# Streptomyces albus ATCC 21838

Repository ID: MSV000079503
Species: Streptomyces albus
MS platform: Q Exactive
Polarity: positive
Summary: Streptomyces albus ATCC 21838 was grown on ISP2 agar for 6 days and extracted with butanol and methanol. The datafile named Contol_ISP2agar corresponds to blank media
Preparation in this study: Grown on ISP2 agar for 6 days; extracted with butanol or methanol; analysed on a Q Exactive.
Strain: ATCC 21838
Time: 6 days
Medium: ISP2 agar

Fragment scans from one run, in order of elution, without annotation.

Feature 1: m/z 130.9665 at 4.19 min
85.007 17
87.005 999
88.005 204
89.940 264
90.948 44
96.010 66
97.010 56
97.015 21
99.014 24
107.951 223
113.964 658
115.964 67
125.961 86
130.967 171

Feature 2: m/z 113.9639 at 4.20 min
86.060 15
90.948 999
91.001 110
96.081 58
108.959 68
113.964 688

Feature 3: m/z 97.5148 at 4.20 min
86.007 999
88.953 48
90.948 62
94.070 34

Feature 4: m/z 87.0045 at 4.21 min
87.004 604
87.044 999
87.092 100
87.500 42

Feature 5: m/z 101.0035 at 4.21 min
83.050 999
89.002 339
90.001 94
98.008 114

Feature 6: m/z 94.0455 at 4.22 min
80.035 264
82.014 999
83.015 37
91.001 30
92.000 37

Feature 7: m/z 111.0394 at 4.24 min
87.005 136
88.005 999
93.070 26
94.082 22
97.010 235
98.962 26

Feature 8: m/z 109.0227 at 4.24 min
81.034 27
81.070 287
86.007 999
91.004 24
91.055 26
95.012 36
107.086 30

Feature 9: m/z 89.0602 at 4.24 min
87.005 999

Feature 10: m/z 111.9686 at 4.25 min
88.005 26
88.953 169
89.002 999
90.954 26
98.007 350
107.002 29
111.969 149

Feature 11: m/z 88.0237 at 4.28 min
86.007 999
88.022 579

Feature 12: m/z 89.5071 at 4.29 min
87.005 999
87.506 26

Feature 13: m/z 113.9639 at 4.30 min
81.996 16
86.060 15
90.948 999
91.002 62
96.081 71
97.065 12
108.959 63
113.964 616

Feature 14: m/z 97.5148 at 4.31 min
86.007 999
88.953 44
90.948 46

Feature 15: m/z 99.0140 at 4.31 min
80.946 22
81.070 284
87.005 999
88.005 250
90.948 132
96.010 65
97.010 80

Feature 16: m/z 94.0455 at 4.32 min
80.035 312
82.014 999
83.015 32

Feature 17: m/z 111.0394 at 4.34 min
83.050 16
83.086 15
87.004 107
88.005 999
91.055 12
93.070 56
97.010 298
106.004 12
106.015 12

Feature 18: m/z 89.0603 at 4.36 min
86.506 17
87.005 999

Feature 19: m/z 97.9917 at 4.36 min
86.007 34
87.005 999
90.948 130
96.010 43

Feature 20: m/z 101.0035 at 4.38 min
83.050 999
83.086 30
89.002 462
90.001 47
98.008 140

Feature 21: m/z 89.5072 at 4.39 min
87.005 999
87.506 31

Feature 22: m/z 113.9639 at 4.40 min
81.996 11
84.960 13
90.948 999
91.001 52
91.058 10
96.081 53
97.065 15
108.958 66
113.964 581

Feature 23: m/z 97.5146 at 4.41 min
86.007 999
88.953 131
90.948 48

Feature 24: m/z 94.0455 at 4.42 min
80.035 265
80.946 44
82.014 999
83.015 25
92.000 143

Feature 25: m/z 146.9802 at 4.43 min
84.960 31
91.055 10
105.954 135
119.086 16
123.964 999
124.015 102
146.980 28

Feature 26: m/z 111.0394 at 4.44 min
83.050 11
87.005 123
88.005 999
91.055 14
93.070 48
97.010 241
102.956 11

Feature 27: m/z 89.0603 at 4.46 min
86.506 17
87.005 999

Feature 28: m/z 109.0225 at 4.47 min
81.070 482
86.007 999
88.953 35
107.085 38

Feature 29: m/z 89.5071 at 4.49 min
87.005 999
87.506 29

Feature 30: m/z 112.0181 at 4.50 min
83.086 17
88.005 69
88.953 184
89.002 999
98.008 329
99.988 18

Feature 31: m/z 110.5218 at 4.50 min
85.007 17
87.005 999
88.005 230
90.948 44
96.010 43
97.010 72
100.025 16
105.003 22
108.958 16

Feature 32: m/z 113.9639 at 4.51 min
81.996 45
82.014 17
90.948 999
91.001 132
91.058 49
96.081 66
97.065 22
108.958 18
113.964 640

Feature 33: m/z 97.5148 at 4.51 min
86.007 999
88.953 68
90.948 70

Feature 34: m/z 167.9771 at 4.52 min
80.946 59
84.960 857
85.964 84
98.956 72
116.966 765
128.149 54
139.982 517
144.961 102
167.977 999

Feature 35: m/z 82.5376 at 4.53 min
80.035 999

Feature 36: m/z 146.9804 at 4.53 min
84.960 35
105.954 156
119.086 17
123.964 999
124.015 104
133.960 22
146.980 39

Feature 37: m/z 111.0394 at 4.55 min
81.071 10
83.050 14
87.005 116
88.005 999
91.055 17
93.070 51
97.010 293
98.962 10

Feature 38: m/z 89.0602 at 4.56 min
87.005 999

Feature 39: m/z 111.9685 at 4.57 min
84.030 11
88.005 66
88.953 112
89.002 999
97.010 23
98.008 400
100.883 11
107.001 14
111.969 60

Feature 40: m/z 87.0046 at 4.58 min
87.004 546
87.045 999
87.056 285
87.092 109

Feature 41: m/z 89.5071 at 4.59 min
87.005 999
87.506 21

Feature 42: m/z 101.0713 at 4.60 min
80.013 28
83.050 999
89.002 341
90.001 42
98.008 67
101.071 153

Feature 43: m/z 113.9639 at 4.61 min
81.996 12
86.060 11
90.948 999
91.002 47
91.058 14
96.081 54
97.065 21
108.959 45
113.964 596

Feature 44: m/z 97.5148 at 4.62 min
86.007 999
88.953 122
90.948 143

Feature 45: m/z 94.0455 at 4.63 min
80.035 212
80.945 41
82.014 999
83.015 37

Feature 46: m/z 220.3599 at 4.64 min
133.845 62
135.044 94
157.959 60
177.127 56
191.887 59
196.939 57
204.147 93
205.159 999

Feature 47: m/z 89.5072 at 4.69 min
87.005 999
87.506 30

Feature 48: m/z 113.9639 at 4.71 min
81.996 38
90.948 999
91.002 64
91.058 11
96.081 47
97.065 11
108.959 64
113.964 611

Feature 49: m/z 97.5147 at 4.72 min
86.007 999
88.953 73
90.948 55

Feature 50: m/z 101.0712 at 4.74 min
83.050 999
84.089 55
89.002 504
90.001 147
98.008 131
101.072 277

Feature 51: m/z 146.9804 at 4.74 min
84.960 31
91.055 16
105.954 135
119.086 21
123.965 999
124.015 114
146.980 26

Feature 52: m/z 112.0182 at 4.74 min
83.086 17
88.005 76
88.953 114
89.002 999
98.008 328

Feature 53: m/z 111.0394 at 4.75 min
87.005 112
88.005 999
91.055 14
93.071 48
97.010 304
98.961 11
106.015 12

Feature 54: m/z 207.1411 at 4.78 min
81.070 275
95.086 377
122.120 271
147.116 352
155.977 361
189.164 999

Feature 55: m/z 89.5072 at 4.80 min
87.005 999
87.506 24

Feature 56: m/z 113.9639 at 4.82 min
81.996 25
86.060 11
90.948 999
91.002 67
91.058 33
96.081 45
97.065 13
108.959 68
113.964 504

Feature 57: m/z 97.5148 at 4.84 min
86.007 999
88.953 136
90.948 125

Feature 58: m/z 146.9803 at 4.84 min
84.960 28
91.055 10
105.954 147
119.086 17
123.965 999
124.015 125
146.980 31

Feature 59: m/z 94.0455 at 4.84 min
80.035 433
82.014 999
82.929 26
83.015 30

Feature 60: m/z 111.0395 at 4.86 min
83.050 14
87.005 118
88.005 999
91.055 29
93.070 39
97.010 335
